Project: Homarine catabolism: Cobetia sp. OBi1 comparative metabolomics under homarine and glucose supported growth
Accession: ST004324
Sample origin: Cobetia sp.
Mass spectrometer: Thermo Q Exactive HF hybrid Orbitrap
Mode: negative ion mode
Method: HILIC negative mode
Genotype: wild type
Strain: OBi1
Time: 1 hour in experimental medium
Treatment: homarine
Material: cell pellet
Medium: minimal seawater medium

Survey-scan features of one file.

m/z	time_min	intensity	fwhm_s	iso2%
131.035	5.12	1.8e5	7	-
147.067	5.12	1.6e5	8	-
159.067	5.12	1.6e5	4	-
157.051	5.12	1.6e5	8	-
90.009	5.12	1.6e5	11	-
186.078	5.12	1.5e5	13	-
96.056	5.12	1.3e5	5	-
172.062	5.12	1.2e5	7	-
116.024	5.12	1.2e5	10	-
144.056	5.12	1.1e5	7	-
175.062	5.12	1.1e5	8	-
93.008	5.12	1.1e5	8	-
89.013	5.12	1.0e5	8	-
189.077	5.12	8.1e4	17	-
162.066	5.12	7.3e4	9	-
185.082	5.12	6.2e4	14	-
135.055	5.12	5.3e4	8	-
239.105	5.12	5.3e4	7	-
156.056	5.12	4.9e4	5	-
93.020	5.12	4.8e4	17	-
158.072	5.12	4.8e4	16	-
133.040	5.12	4.7e4	13	-
183.067	5.12	4.0e4	5	-
142.040	5.12	3.5e4	11	-
211.073	5.12	3.1e4	9	-
61.002	5.14	1.3e5	5	-
185.154	5.14	3.1e4	61	-
276.932	5.14	2.9e4	20	-
258.921	5.15	4.4e4	25	-
155.946	5.15	4.0e4	6	-
93.017	5.15	3.3e4	48	-
97.998	5.20	3.7e4	29	-
98.955	5.20	3.0e4	15	-
312.172	5.20	2.8e4	35	-
112.039	5.21	3.6e4	56	-
248.582	5.21	3.3e4	7	-
172.121	5.24	6.2e4	27	-
61.005	5.26	3.6e4	22	-
94.962	5.26	3.2e4	13	-
128.034	5.27	1.6e5	61	-
139.975	5.27	3.1e4	8	-
61.017	5.29	1.2e5	12	-
123.019	5.32	3.0e4	25	-
130.040	5.33	2.6e5	7	-
131.035	5.33	2.2e5	7	-
118.040	5.33	2.1e5	7	-
96.056	5.33	1.3e5	7	-
172.062	5.33	9.3e4	9	-
173.083	5.33	9.3e4	10	-
187.062	5.33	5.5e4	9	-
191.093	5.33	5.2e4	5	-
119.060	5.33	4.8e4	8	-
216.089	5.33	4.7e4	15	-
196.062	5.33	4.0e4	13	-
119.024	5.33	4.0e4	32	-
96.044	5.33	3.0e4	17	-
122.035	5.36	1.7e5	11	-
141.000	5.36	1.3e5	32	-
177.077	5.36	1.2e5	10	-
88.039	5.36	9.3e4	49	-
95.983	5.36	8.4e4	29	-
184.062	5.36	7.2e4	10	-
135.055	5.36	6.0e4	5	-
165.077	5.36	4.8e4	23	-
98.035	5.36	4.4e4	21	-
84.044	5.36	4.2e4	22	-
142.899	5.36	3.6e4	19	-
204.089	5.36	3.4e4	5	-
119.035	5.36	3.1e4	5	-
135.030	5.36	2.9e4	12	-
201.089	5.36	2.9e4	5	-
61.002	5.38	2.0e5	6	-
66.008	5.39	2.0e5	6	-
90.009	5.39	1.2e5	10	-
69.008	5.39	1.1e5	6	-
162.066	5.39	1.1e5	8	-
108.019	5.39	1.1e5	7	-
93.008	5.39	1.0e5	6	-
76.003	5.39	9.8e4	9	-
104.024	5.39	9.3e4	9	-
84.019	5.39	6.4e4	11	-
79.029	5.39	4.6e4	9	-
146.035	5.39	3.9e4	23	-
100.998	5.39	3.3e4	5	-
337.331	5.39	3.2e4	19	-
82.029	5.41	2.8e5	7	-
111.055	5.41	2.7e5	7	-
121.051	5.41	2.4e5	7	-
163.062	5.41	2.4e5	6	-
110.035	5.41	2.3e5	8	-
148.051	5.41	2.2e5	8	-
95.024	5.41	2.0e5	8	-
99.019	5.41	2.0e5	7	-
150.066	5.41	2.0e5	8	-
124.050	5.41	1.9e5	8	-
147.067	5.41	1.8e5	10	-
134.035	5.41	1.7e5	8	-
97.040	5.41	1.7e5	7	-
138.066	5.41	1.5e5	7	-
157.051	5.41	1.5e5	8	-
